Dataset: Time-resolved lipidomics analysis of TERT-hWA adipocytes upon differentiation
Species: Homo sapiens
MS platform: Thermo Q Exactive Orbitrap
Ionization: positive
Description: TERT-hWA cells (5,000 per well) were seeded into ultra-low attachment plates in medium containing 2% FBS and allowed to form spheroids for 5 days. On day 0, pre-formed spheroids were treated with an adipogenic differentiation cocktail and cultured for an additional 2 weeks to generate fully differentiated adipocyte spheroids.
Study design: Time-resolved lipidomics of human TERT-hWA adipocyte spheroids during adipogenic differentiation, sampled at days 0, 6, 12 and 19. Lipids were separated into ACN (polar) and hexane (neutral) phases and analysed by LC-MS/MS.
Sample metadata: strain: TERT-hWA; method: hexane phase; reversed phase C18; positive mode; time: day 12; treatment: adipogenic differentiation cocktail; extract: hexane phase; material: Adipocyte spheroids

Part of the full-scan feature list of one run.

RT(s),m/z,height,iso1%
581,255.0590,2.2e5,-
581,585.4496,3.9e4,-
581,285.1312,2.6e4,-
583,271.0331,7.3e4,-
583,383.3314,4.4e4,-
583,294.2642,3.2e4,-
583,409.2340,2.7e4,-
583,271.1530,2.7e4,-
583,565.8194,2.5e4,-
586,539.4082,1.7e5,42
586,563.4872,5.5e4,-
586,331.2232,4.0e4,-
586,575.4292,4.0e4,-
586,497.2587,3.2e4,-
586,274.1716,2.7e4,-
586,544.8937,2.6e4,-
586,287.1547,2.5e4,-
589,385.3471,1.6e5,34
589,555.3821,4.5e4,-
589,742.7630,2.8e4,-
591,606.5105,4.5e4,-
591,335.1749,2.8e4,-
594,517.4262,1.6e5,34
594,562.4840,1.4e5,-
594,460.4733,6.6e4,-
594,703.5479,5.7e4,-
594,617.4188,4.5e4,-
594,346.2228,3.3e4,-
594,253.2162,3.1e4,-
597,601.4449,1.1e5,40
597,580.4947,7.7e4,-
597,624.5211,7.3e4,-
597,563.8222,3.9e4,-
597,698.5938,3.8e4,-
597,762.8209,3.0e4,-
600,1070.6523,2.6e5,89
600,513.3011,1.6e5,-
600,1047.5765,1.5e5,83
600,558.3589,1.5e5,-
600,596.4897,1.4e5,42
600,1063.5504,1.4e5,72
600,692.4816,1.0e5,47
600,647.4237,7.3e4,-
600,664.4504,6.7e4,-
600,360.3629,5.8e4,-
600,380.2800,3.5e4,-
600,368.2647,2.7e4,-
600,563.3706,2.4e4,-
600,548.5051,2.3e4,-
600,278.1318,2.2e4,-
602,998.2904,1.1e5,85
602,661.4808,8.2e4,-
602,542.5152,3.6e4,-
602,682.5632,3.5e4,-
602,256.8509,3.4e4,-
602,688.5221,3.1e4,-
602,479.3946,2.4e4,-
605,713.5336,1.0e5,46
605,708.5784,1.0e5,43
605,303.2898,3.2e4,-
605,434.7812,2.7e4,-
608,808.5522,1.8e5,57
608,836.5836,1.1e5,52
608,317.1154,9.4e4,-
608,428.1995,4.7e4,-
608,786.5382,4.2e4,-
608,687.5189,3.8e4,-
608,520.4391,3.0e4,-
608,284.9936,2.6e4,-
608,381.3414,2.6e4,-
608,282.8351,2.4e4,-
610,335.1256,2.9e5,25
610,554.5632,2.4e5,36
610,531.4870,2.1e5,33
610,569.3997,5.5e4,-
610,791.4936,4.6e4,-
610,694.8330,4.4e4,-
610,349.0605,3.3e4,-
610,329.2304,2.9e4,-
610,253.1423,2.5e4,-
613,674.7751,3.9e4,-
616,588.4059,3.1e5,41
616,519.4396,6.0e4,-
616,427.8471,5.0e4,-
616,271.1155,4.2e4,-
616,627.4609,3.6e4,-
618,393.3156,3.7e5,32
618,553.4238,2.7e5,40
618,635.4447,8.3e4,-
618,700.5674,7.0e4,-
618,641.8384,5.6e4,-
618,622.5052,5.5e4,-
618,765.4776,4.8e4,-
618,760.5226,4.5e4,-
618,315.1783,4.5e4,-
618,332.2067,4.1e4,-
621,531.4418,4.4e5,40
621,576.4997,2.5e5,38
621,337.2529,1.1e5,-
621,736.6093,8.9e4,46
